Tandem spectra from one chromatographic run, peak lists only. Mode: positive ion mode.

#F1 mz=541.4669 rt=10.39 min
# mz  INTENSITY
284.2722  31
523.4429  106
538.6251  1000
539.6710  86

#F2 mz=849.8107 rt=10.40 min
# mz  INTENSITY
549.4886  193
550.4922  336
551.5037  204
552.5081  356
575.5042  528
576.5074  1000
577.5202  167
578.5231  344
603.5345  22
604.5382  65
832.7428  46

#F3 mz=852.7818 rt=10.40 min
# mz  INTENSITY
267.2553  6
536.6196  23
550.4681  13
550.4969  44
551.4863  44
551.5222  21
552.5004  71
553.5072  84
554.5136  43
554.5397  13
555.5023  17
555.5236  9
575.4876  14
576.5060  48
576.5256  14
577.5114  138
578.5166  174
579.5175  117
579.5517  11
580.5058  11
580.5167  12
580.5417  19
581.5282  38
605.5316  28
607.5511  12
801.6212  21
835.7569  11
835.7788  10
849.7961  8
850.0656  22
852.7792  1000

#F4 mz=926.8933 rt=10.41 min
# mz  INTENSITY
536.6132  1000
599.5038  36
601.5206  114
627.5356  140
629.5529  152
909.7923  98

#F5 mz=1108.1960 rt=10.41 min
# mz  INTENSITY
536.6146  933
1089.9507  21
1089.9937  24
1108.1992  1000

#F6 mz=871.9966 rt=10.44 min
# mz  INTENSITY
184.0704  1000
356.3816  27
481.5186  93
536.6068  33
536.6246  131
537.6127  99
537.6373  82
573.4804  509
574.4705  238
574.5215  34
575.4891  153
575.4990  68
575.5281  102
577.5296  102
589.5311  103
592.6330  570
593.6384  456
593.6639  708
593.7079  155
599.5104  451
600.5008  156
601.5139  209
601.5262  156
686.6052  37
686.6496  111
687.6193  372
687.6578  149
853.8099  311
853.8882  311
854.7512  145

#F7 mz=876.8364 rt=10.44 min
# mz  INTENSITY
263.2339  21
265.2510  21
574.4919  34
575.5031  301
576.5081  815
577.5117  1000
578.5223  546
579.5267  572
601.5195  168
602.5242  621
603.5271  815
604.5372  218
605.5424  245
691.6540  40
841.7548  32
859.7664  236
873.9982  22

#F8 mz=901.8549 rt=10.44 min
# mz  INTENSITY
263.2372  53
264.2404  24
265.2523  47
266.2563  23
339.2896  54
340.2935  34
574.4900  20
575.5020  23
576.5084  36
577.5169  27
578.5223  42
599.5046  62
600.5086  121
601.5180  731
602.5219  1000
603.5344  521
604.5365  688
606.5485  28
627.5345  30
628.5387  70
630.5543  32
866.7690  88
884.7791  544
898.9278  49

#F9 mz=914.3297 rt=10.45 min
# mz  INTENSITY
608.8611  47
609.8679  438
610.8744  498
611.8798  388
612.8859  230
613.8920  98
614.8950  14
911.4078  10
914.3288  1000

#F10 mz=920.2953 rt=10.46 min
# mz  INTENSITY
612.8874  27
613.8925  361
614.8965  915
615.8987  1000
616.8986  54

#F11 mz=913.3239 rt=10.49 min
# mz  INTENSITY
607.8557  17
608.8619  219
609.8689  245
610.8741  232
611.8786  170
612.8832  92
613.8931  37
913.3248  1000

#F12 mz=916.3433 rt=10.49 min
# mz  INTENSITY
610.8737  62
611.8802  570
612.8873  526
613.8934  212
614.8977  23
916.3419  1000

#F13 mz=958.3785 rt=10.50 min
# mz  INTENSITY
59.0631  36
88.1115  9
102.1262  5
611.8750  11
613.5697  14
663.4319  6
675.5200  5
677.5098  5
941.8071  6
955.6874  6
958.3759  1000

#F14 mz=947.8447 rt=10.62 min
# mz  INTENSITY
88.1127  1000
89.0723  72
89.1173  75
327.2209  48
577.5059  49
603.5364  108
605.5367  61
610.8758  83
611.8771  141
611.9036  45
612.8658  52
612.8979  132
642.9284  214
643.5457  96
643.9430  429
644.9372  265
644.9864  49
645.9539  104
881.7549  73
887.8331  47
888.8120  60

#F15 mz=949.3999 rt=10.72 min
# mz  INTENSITY
564.6414  29
565.6544  27
612.8893  133
612.9378  13
613.9012  145
614.8978  33
643.9332  14
643.9467  25
644.9456  377
645.9410  188
646.9483  20
907.7356  36
933.7672  8
933.7963  35
933.8318  20
949.4118  1000

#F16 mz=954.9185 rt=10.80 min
# mz  INTENSITY
564.6457  1000
605.5535  36
627.5294  46
631.5688  24
633.5806  184
653.5541  90
655.5682  55
872.7697  25
937.8286  84

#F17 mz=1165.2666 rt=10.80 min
# mz  INTENSITY
564.6310  221
564.6536  192
565.6563  465
615.6484  32
632.6397  37
633.6219  12
633.6413  72
634.6332  73
650.6480  58
650.6578  33
651.6469  77
651.6781  46
652.6408  80
652.6723  25
984.9722  51
1147.0428  375
1161.0481  44
1161.0856  22
1165.2609  1000

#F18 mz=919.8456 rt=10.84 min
# mz  INTENSITY
71.0616  13
578.5217  6
591.5401  17
591.5861  5
592.5403  22
603.5372  62
604.5395  101
605.5446  7
606.5520  15
618.5450  6
619.5655  99
620.5672  256
631.5693  8
632.5735  20
646.5835  8
902.8224  13
919.8500  1000

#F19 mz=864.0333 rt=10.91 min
# mz  INTENSITY
538.5241  21
562.5330  29
563.5417  565
564.5455  1000
565.5520  47
566.5722  30
576.5031  32
577.5156  78
578.5207  159
589.5564  354
590.5601  787
592.5764  63
603.5306  27
604.5377  67
846.7991  193

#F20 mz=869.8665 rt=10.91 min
# mz  INTENSITY
579.5372  112
580.5403  539
581.5441  1000
582.5460  797
590.6608  37
591.6644  95

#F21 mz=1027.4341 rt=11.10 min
# mz  INTENSITY
592.6493  35
592.6852  50
616.9447  55
633.9282  105
633.9507  39
634.9388  1000
635.9384  90
760.0374  146
902.3723  29
1027.4355  866

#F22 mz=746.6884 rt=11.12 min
# mz  INTENSITY
147.1180  21
184.0743  153
215.1767  22
243.2110  32
339.2936  37
369.3531  1000
508.5088  22
605.5543  492
631.5549  61
729.5487  23
746.6802  647

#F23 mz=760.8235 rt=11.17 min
# mz  INTENSITY
184.0733  460
340.3582  107
383.3667  24
760.8273  1000

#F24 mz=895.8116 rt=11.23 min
# mz  INTENSITY
579.5375  28
580.5417  54
607.5702  53
608.5714  114
712.6349  8
836.6279  13
837.6938  6
895.8206  1000

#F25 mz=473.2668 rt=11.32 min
# mz  INTENSITY
59.0616  134
88.1128  45
89.1165  5
128.9573  8
204.0261  8
210.9965  16
226.9939  6
295.1974  6
301.1375  33
305.1313  22
341.1449  14
353.0779  7
357.1507  39
361.1898  102
371.9470  7
378.9176  23
412.9237  8
412.9667  53
413.2034  11
413.2668  201
413.2923  24
413.3655  15
414.2612  17
414.2762  8
415.2715  23
417.2532  41
438.3924  16
438.4264  12
473.2636  1000

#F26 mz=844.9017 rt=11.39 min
# mz  INTENSITY
184.0723  171
573.5048  9
659.6010  128
690.6779  8
786.8393  269
826.9335  21
827.8555  22
827.9035  15
844.9138  1000

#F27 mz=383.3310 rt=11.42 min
# mz  INTENSITY
301.1422  1000
383.3310  947

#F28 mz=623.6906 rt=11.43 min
# mz  INTENSITY
300.3264  1000
301.3298  872

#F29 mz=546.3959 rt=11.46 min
# mz  INTENSITY
85.1045  8
88.1077  12
89.0555  8
89.0648  9
121.0657  17
133.0830  30
135.0765  15
165.0870  32
209.1182  29
211.1284  15
221.1457  11
247.1963  12
247.2128  18
262.9801  16
291.2288  69
335.2596  23
335.2711  23
359.1978  14
403.2301  67
529.3757  359
529.4219  17
546.4022  1000

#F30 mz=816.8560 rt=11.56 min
# mz  INTENSITY
184.0727  295
770.8482  1000
788.8779  40
798.8698  67

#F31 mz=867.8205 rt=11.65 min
# mz  INTENSITY
579.5337  86
580.5377  135
682.6022  9
723.5229  6
782.5451  10
782.5837  25
808.5936  13
809.6336  7
809.6548  13
867.8127  1000

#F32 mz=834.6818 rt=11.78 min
# mz  INTENSITY
184.0723  10
563.5061  6
649.5231  8
650.7511  7
747.4918  80
774.5195  10
788.8799  6
817.8661  8
832.0118  6
834.6773  1000

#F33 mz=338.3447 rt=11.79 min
# mz  INTENSITY
59.0619  902
60.0565  33
60.0673  125
60.0827  314
67.0537  19
88.1139  65
93.0700  22
149.0155  19
149.0210  38
149.0277  28
254.1920  25
255.1493  25
277.9871  39
278.9438  58
279.1567  65
282.2712  52
296.9000  27
303.3111  27
321.3139  63
338.3440  1000

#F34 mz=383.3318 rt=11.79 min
# mz  INTENSITY
301.1425  1000
383.3291  949

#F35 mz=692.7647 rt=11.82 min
# mz  INTENSITY
244.2615  17
272.2931  15
282.3162  33
286.3115  13
301.1414  55
302.1448  40
310.3455  17
312.3613  11
328.3586  16
413.2661  111
414.2712  168
577.5195  150
604.6727  10
675.5068  7
692.7652  1000

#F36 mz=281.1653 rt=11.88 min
# mz  INTENSITY
121.0275  33
122.0325  33
123.0334  32
149.0227  531
150.0260  820
151.0279  1000
205.0867  35
206.0895  74
207.0917  166
281.1657  245

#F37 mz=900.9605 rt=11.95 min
# mz  INTENSITY
601.5211  65
842.9053  1000
900.9604  686

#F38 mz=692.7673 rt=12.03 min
# mz  INTENSITY
272.2930  6
282.3156  52
286.3102  29
300.3250  63
301.1407  60
302.1438  39
310.3470  6
312.3627  9
328.3571  182
352.3935  5
370.4041  52
412.4525  27
413.2666  118
414.2696  188
454.4982  48
496.5490  11
538.5936  26
577.5209  160
604.6743  9
675.4937  8
692.7651  1000

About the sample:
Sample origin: Mus musculus
Run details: time: 24 weeks of age; strain: C57BL/6; material: dorsal root ganglia; treatment: high-fat diet plus streptozotocin, diet reversed to control
Project: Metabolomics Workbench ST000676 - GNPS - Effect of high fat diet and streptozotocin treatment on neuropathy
